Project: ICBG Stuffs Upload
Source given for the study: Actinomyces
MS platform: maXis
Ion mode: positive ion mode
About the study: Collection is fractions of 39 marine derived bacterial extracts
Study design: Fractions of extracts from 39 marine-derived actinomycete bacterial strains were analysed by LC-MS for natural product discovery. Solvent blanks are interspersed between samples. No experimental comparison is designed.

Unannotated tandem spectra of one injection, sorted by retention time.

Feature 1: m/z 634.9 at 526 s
strong (>30%): 159.0 227.0 633.2 635.2
medium (5-30%): 52.1 91.0 92.0 94.8 161.0 169.0 219.1 230.9 300.2 329.2 332.2 363.9 417.3 591.4 621.4 632.8 633.2 634.5

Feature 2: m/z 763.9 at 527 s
strong (>30%): 109.1 133.0 155.1 159.0 159.6 176.0 184.1 201.0 216.9 226.9 230.8 293.4 294.1 298.9 350.1 389.3 606.5 651.8 664.9 700.0 714.4 727.4

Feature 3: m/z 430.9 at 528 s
strong (>30%): 159.0
medium (5-30%): 91.0 121.5 123.0 158.8 193.2 213.0 213.4 227.0 237.0 251.0 265.1 293.1 301.1 360.2 403.2 429.2 429.3 429.3 431.2 431.2 431.3

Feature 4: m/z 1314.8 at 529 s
strong (>30%): 60.0 170.5 226.9 294.9 362.9 362.9 429.5 430.9 507.1 780.6 784.9 881.3 1020.8 1250.6 1315.1
medium (5-30%): 228.0 447.9 483.3 529.3 558.8 803.3 839.7

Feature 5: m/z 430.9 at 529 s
strong (>30%): 91.0 159.0 226.9
medium (5-30%): 66.9 96.4 110.6 118.2 159.0 191.1 213.0 253.0 281.2 287.2 305.1 312.3 322.0 329.2 368.9 373.3 377.4 429.3 431.3

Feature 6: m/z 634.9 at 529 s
strong (>30%): 159.0 227.0
medium (5-30%): 87.2 90.5 107.1 123.0 209.1 230.9 283.3 294.9 366.9 434.9 501.5 561.5 600.2 603.4 614.7 616.9 622.7 623.8 632.5 635.1

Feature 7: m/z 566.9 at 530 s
strong (>30%): 159.0 227.0 563.4
medium (5-30%): 70.6 80.8 83.9 116.3 123.1 124.1 143.0 143.7 162.9 175.1 225.9 228.0 232.0 246.2 273.0 353.2 363.2 523.4 564.3

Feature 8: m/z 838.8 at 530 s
strong (>30%): 159.0 226.9 362.9
medium (5-30%): 135.1 195.0 227.9 277.1 294.9 303.1 306.0 335.2 430.9 434.9 448.6 452.8 502.8 565.0 568.5 588.8 655.5 703.4 779.4

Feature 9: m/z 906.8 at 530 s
strong (>30%): 227.0 228.0 430.9
medium (5-30%): 47.5 56.5 100.3 138.0 159.0 271.0 294.9 311.2 321.2 362.9 363.0 366.9 431.9 477.1 498.9 711.8 792.2 796.2 905.1

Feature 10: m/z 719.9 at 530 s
strong (>30%): 80.8 108.9 129.1 135.0 135.9 151.0 159.0 227.0 241.1 242.2 301.2 308.9 362.9 406.2 420.8 430.9 434.9 530.5 556.8 634.8 714.8 716.5

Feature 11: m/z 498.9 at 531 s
strong (>30%): 159.0 226.9 496.3
medium (5-30%): 53.5 91.0 99.3 111.0 162.9 191.2 208.9 230.9 235.2 277.9 298.9 336.1 411.2 429.8 448.7 457.3 473.2 497.3 499.3

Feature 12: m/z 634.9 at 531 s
strong (>30%): 159.0 226.9
medium (5-30%): 71.9 100.0 144.5 160.0 161.0 163.1 181.0 277.2 294.9 297.0 361.2 371.2 567.5 568.9 587.4 598.9 613.1 615.5 630.1 632.3

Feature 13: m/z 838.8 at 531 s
strong (>30%): 227.0 362.9
medium (5-30%): 71.6 72.4 149.7 159.0 165.9 184.3 193.1 196.5 228.0 335.2 430.9 498.9 522.1 529.0 660.4 751.5 773.7 819.2 838.6 838.7

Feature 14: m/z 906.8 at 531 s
strong (>30%): 159.0 226.9 362.9 430.9
medium (5-30%): 80.5 112.3 160.0 205.1 228.0 255.1 283.3 284.3 295.0 302.5 324.9 430.9 569.5 627.3 635.0 709.8 814.6 906.7

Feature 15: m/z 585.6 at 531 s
strong (>30%): 227.0 301.2 353.2 513.2 538.7 554.9 585.5
medium (5-30%): 108.0 108.0 178.2 245.1 291.3 296.5 315.2 399.2 404.8 415.3 528.4 556.4 583.4 583.9 585.6

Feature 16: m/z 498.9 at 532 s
strong (>30%): 159.0 160.0 226.9
medium (5-30%): 72.2 91.0 116.4 127.0 127.9 135.0 149.0 157.0 162.9 202.9 225.1 362.3 415.4 443.4 463.3 483.4 496.8 497.3 499.3

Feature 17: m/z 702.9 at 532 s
strong (>30%): 159.0 227.0
medium (5-30%): 69.3 74.1 81.9 163.0 184.4 187.1 275.0 294.9 309.2 362.9 388.9 503.4 564.5 599.5 601.9 637.4 665.5 682.4 683.8 686.7

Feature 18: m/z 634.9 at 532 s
strong (>30%): 159.0 226.9
medium (5-30%): 77.5 160.0 178.1 225.1 239.0 251.2 299.9 361.0 469.3 488.4 524.8 559.4 569.3 598.4 610.1 610.7 611.5 630.2 631.5 635.2

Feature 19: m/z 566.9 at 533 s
strong (>30%): 159.0 226.9
medium (5-30%): 66.6 82.1 86.5 93.7 130.8 151.1 162.9 177.9 213.0 226.1 229.0 245.0 298.9 311.8 335.2 392.2 434.9 541.9 564.4 565.1

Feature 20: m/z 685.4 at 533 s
strong (>30%): 685.4
medium (5-30%): 91.0 92.6 170.7 193.1 255.1 267.5 329.3 364.3 491.9 554.4 625.6 632.9 653.9 668.1 671.6 682.4 683.5 683.6 685.3 685.5 685.6

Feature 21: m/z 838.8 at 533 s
strong (>30%): 159.0 226.9 362.9 430.9
medium (5-30%): 53.4 60.7 91.6 102.8 189.0 191.2 197.8 222.5 229.0 294.9 298.9 361.3 363.9 371.2 437.2 470.4 523.2 601.4

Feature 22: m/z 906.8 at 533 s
strong (>30%): 227.0 362.9
medium (5-30%): 84.4 86.6 114.6 122.8 135.0 148.7 159.0 165.0 174.1 271.0 285.2 294.9 307.2 323.1 430.9 447.9 456.9 519.1 882.6 904.4

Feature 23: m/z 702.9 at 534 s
strong (>30%): 159.0 227.0
medium (5-30%): 58.6 87.2 91.0 95.6 103.3 127.8 140.6 165.2 193.0 207.1 247.6 268.2 269.5 362.9 380.2 663.1 699.5 700.5 700.7 701.1

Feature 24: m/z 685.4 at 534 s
strong (>30%): 159.0 685.4
medium (5-30%): 161.1 166.1 227.0 227.1 230.9 231.1 277.2 292.2 330.9 360.2 453.3 517.4 616.6 621.5 633.3 683.5 685.5 685.6 685.6 685.6

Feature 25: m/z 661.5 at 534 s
strong (>30%): 141.9 177.1 184.9 193.1 208.6 227.0 236.1 238.9 259.1 514.9 547.4 591.5 637.9 639.1 658.4 658.8 659.1 659.4 659.6 661.5
medium (5-30%): 225.0 630.4

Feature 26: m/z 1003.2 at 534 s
strong (>30%): 159.0 226.9 359.3 705.4 1001.2 1001.2 1003.2 1003.4 1003.6
medium (5-30%): 59.7 155.1 237.1 238.2 253.9 271.0 339.1 412.9 427.0 439.2 592.9 647.4 852.5

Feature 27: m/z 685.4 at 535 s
strong (>30%): 685.4
medium (5-30%): 113.5 130.0 223.2 234.3 237.1 267.0 268.0 275.0 379.2 458.8 532.3 612.6 645.3 664.8 682.8 683.1 683.5 683.6 683.7 685.5 685.6

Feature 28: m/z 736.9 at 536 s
strong (>30%): 159.0 172.2 217.1 221.6 227.0 229.0 266.0 327.9 329.2 366.9 398.2 502.9 505.3 525.3 537.0 564.3 637.0 672.9 689.4 701.4 712.5 736.5

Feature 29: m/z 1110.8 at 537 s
strong (>30%): 159.0 227.0 362.9 430.9 498.9 566.9
medium (5-30%): 51.7 63.4 134.8 227.0 269.0 343.5 390.9 403.7 431.9 482.2 634.9 669.2 699.6 773.5 830.7 846.7

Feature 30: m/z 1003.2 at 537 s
strong (>30%): 159.0 180.1 227.0 352.9 422.2 456.4 967.6 1003.2
medium (5-30%): 205.3 227.1 228.6 234.9 252.9 271.0 327.0 341.1 392.9 416.1 435.9 481.2 498.9 533.4
